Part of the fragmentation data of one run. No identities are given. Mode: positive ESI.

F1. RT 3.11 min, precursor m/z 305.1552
m/z  Rel. Int. %
193.074  3
194.082  4
195.091  3
275.049  10
276.051  4
305.155  100

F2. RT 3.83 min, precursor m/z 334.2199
m/z  Rel. Int. %
125.095  11
197.114  6
215.126  100
216.129  12

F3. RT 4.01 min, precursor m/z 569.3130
m/z  Rel. Int. %
569.314  100

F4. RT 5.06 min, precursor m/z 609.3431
m/z  Rel. Int. %
155.067  3
609.344  100

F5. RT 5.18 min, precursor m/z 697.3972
m/z  Rel. Int. %
697.396  100

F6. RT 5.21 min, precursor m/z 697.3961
m/z  Rel. Int. %
697.397  100

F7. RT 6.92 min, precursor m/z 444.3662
m/z  Rel. Int. %
95.086  10
99.046  11
105.071  6
107.087  6
109.101  10
121.103  4
123.116  6
133.100  13
135.115  6
147.115  9
151.148  9
161.127  6
177.164  5
245.223  16
263.234  19
264.241  4
307.260  100
308.264  25
325.270  14
326.271  6
399.168  6
444.364  65

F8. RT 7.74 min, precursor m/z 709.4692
m/z  Rel. Int. %
399.176  2
709.469  100

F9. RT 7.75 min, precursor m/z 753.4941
m/z  Rel. Int. %
399.171  8
400.180  5
753.496  100

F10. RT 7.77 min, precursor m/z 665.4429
m/z  Rel. Int. %
665.443  100

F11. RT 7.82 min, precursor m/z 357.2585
m/z  Rel. Int. %
282.274  6
283.276  2
296.292  11
297.293  3
357.258  100

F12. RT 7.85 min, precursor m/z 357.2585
m/z  Rel. Int. %
282.273  4
296.292  100
297.295  22
298.302  5
357.257  27

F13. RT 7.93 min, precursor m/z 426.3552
m/z  Rel. Int. %
151.148  4
307.260  100
308.263  18
426.354  15

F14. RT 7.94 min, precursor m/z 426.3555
m/z  Rel. Int. %
95.085  7
107.084  5
109.100  6
140.106  5
187.148  5
307.260  100
308.264  33
309.275  5
426.354  19

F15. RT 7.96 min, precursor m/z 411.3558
m/z  Rel. Int. %
124.075  20
125.059  26
126.064  5
152.070  30
153.054  100
154.057  6
169.095  10
170.080  77
171.083  10
187.107  5
282.204  5
299.228  5

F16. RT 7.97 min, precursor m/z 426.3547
m/z  Rel. Int. %
307.259  80
308.263  15
322.307  100
323.310  19
426.353  16

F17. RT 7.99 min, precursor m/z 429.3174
m/z  Rel. Int. %
307.257  6
308.265  4
322.311  5
323.312  10
324.314  6
429.317  100

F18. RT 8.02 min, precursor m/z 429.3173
m/z  Rel. Int. %
307.259  10
308.264  7
309.269  3
322.313  3
323.311  10
324.314  5
427.357  3
429.317  100

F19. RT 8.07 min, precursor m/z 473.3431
m/z  Rel. Int. %
115.964  7
155.994  5
269.140  5
473.343  100

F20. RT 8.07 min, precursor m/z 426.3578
m/z  Rel. Int. %
93.076  7
95.084  8
99.046  5
307.259  55
308.265  14
322.307  100
323.312  28
426.356  12

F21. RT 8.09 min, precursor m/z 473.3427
m/z  Rel. Int. %
115.963  6
181.045  5
195.918  5
215.927  5
473.342  100

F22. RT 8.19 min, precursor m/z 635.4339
m/z  Rel. Int. %
133.085  1
177.107  1
539.412  1
556.449  1
635.433  100

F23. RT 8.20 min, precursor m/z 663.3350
m/z  Rel. Int. %
133.084  3
177.112  3
543.381  6
663.335  100

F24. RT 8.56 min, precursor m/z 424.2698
m/z  Rel. Int. %
309.276  24
324.323  100
325.324  6
424.269  10

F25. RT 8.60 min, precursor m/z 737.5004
m/z  Rel. Int. %
133.086  3
737.500  100

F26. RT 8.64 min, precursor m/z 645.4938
m/z  Rel. Int. %
131.067  7
133.086  100
134.087  19
169.193  29
170.195  8
177.110  87
213.219  28
221.134  20
257.244  30
258.249  16
265.164  11
283.172  9
301.272  28
302.273  13
459.272  19
627.466  43
628.461  9
629.470  7

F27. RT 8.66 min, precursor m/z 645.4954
m/z  Rel. Int. %
133.085  100
175.098  19
177.111  81
213.218  27
257.242  39
301.269  20
309.190  18
459.281  17
627.456  29
628.458  19

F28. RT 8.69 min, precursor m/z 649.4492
m/z  Rel. Int. %
649.346  4
649.449  100

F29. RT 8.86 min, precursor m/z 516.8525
m/z  Rel. Int. %
133.085  72
144.076  100
166.092  88
177.108  69
311.293  70
333.185  90
357.203  44
375.209  46
430.387  59

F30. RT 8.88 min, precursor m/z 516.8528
m/z  Rel. Int. %
102.067  35
133.085  100
166.090  30
177.111  47
187.132  53
289.158  57
333.187  53
377.217  65
419.220  40

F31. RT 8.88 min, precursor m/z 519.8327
m/z  Rel. Int. %
144.072  12
162.986  13
333.187  15
359.203  12
360.209  8
375.212  8
517.367  51
519.832  100

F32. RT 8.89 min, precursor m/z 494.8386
m/z  Rel. Int. %
124.079  51
133.084  100
144.075  96
166.086  49
177.110  81
333.187  73
399.268  39
413.283  44
427.208  45
463.252  80

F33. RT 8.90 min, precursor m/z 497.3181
m/z  Rel. Int. %
133.084  8
144.075  12
177.111  9
217.103  4
333.185  6
377.209  6
421.241  4
495.322  5
497.318  100

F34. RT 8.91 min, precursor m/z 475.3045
m/z  Rel. Int. %
133.086  9
177.111  13
311.296  12
333.186  9
357.211  7
375.194  7
375.218  8
377.217  7
399.276  5
473.344  39
475.304  100

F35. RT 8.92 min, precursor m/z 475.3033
m/z  Rel. Int. %
133.084  7
144.077  7
166.088  17
177.111  7
289.158  11
311.288  13
333.188  12
349.184  8
377.213  7
399.265  6
421.242  8
472.786  6
473.340  38
475.303  100

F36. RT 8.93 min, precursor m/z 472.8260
m/z  Rel. Int. %
133.083  100
144.076  89
177.110  61
222.136  41
289.156  44
311.287  40
333.187  84
377.213  60
378.213  37

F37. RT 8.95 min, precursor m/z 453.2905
m/z  Rel. Int. %
133.085  9
177.111  10
221.138  11
375.196  8
377.210  10
437.234  9
450.778  12
453.291  100

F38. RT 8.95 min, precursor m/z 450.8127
m/z  Rel. Int. %
133.086  100
177.108  83
221.134  33
265.162  36
334.197  35

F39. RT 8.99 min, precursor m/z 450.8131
m/z  Rel. Int. %
369.294  100
370.299  19
371.302  6

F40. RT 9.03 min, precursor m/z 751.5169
m/z  Rel. Int. %
751.517  100

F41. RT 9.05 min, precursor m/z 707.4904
m/z  Rel. Int. %
707.490  100

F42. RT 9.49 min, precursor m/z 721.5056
m/z  Rel. Int. %
283.256  3
721.506  100

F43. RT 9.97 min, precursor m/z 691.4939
m/z  Rel. Int. %
650.414  2
691.495  100

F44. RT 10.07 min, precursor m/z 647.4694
m/z  Rel. Int. %
645.438  2
647.471  100

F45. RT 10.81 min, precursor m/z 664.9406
m/z  Rel. Int. %
133.084  15
144.076  8
166.088  11
177.114  14
664.937  100

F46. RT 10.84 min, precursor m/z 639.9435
m/z  Rel. Int. %
133.086  100
144.073  21
166.086  28
177.110  38
188.101  21
221.140  23
283.259  17
311.287  17
333.185  24
377.215  20

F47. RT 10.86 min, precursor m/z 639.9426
m/z  Rel. Int. %
133.085  100
144.076  87
177.110  79
188.101  37
221.138  43
283.256  37
333.189  42
377.212  46
551.294  35

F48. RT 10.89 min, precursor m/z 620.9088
m/z  Rel. Int. %
133.085  4
144.076  8
166.086  8
377.209  5
421.241  5
620.909  100

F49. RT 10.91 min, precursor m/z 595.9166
m/z  Rel. Int. %
133.085  100
144.077  65
166.087  49
177.112  65
188.098  63
378.212  35
421.249  34
469.344  41

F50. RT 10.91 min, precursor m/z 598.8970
m/z  Rel. Int. %
133.086  11
144.075  12
177.110  10
188.102  7
210.112  6
421.241  7
598.895  100

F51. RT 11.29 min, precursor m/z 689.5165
m/z  Rel. Int. %
689.515  100

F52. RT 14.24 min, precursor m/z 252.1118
m/z  Rel. Int. %
108.081  4
117.065  4
119.084  5
130.064  5
132.080  9
133.087  11
134.095  29
144.079  8
145.085  6
146.095  17
158.095  10
159.101  8
160.109  16
174.123  5
176.141  100
177.143  7
184.049  9
194.068  5
252.111  72

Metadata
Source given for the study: Homo sapiens
Acquired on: maXis
Preparation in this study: Dust extracts analysed by reversed-phase LC on a Bruker maXis QTOF, positive mode data-dependent MS/MS, m/z 50-2000, 16 min gradient.
Health: no asthma
Material: child mattress dust
Title: Mattress Dust
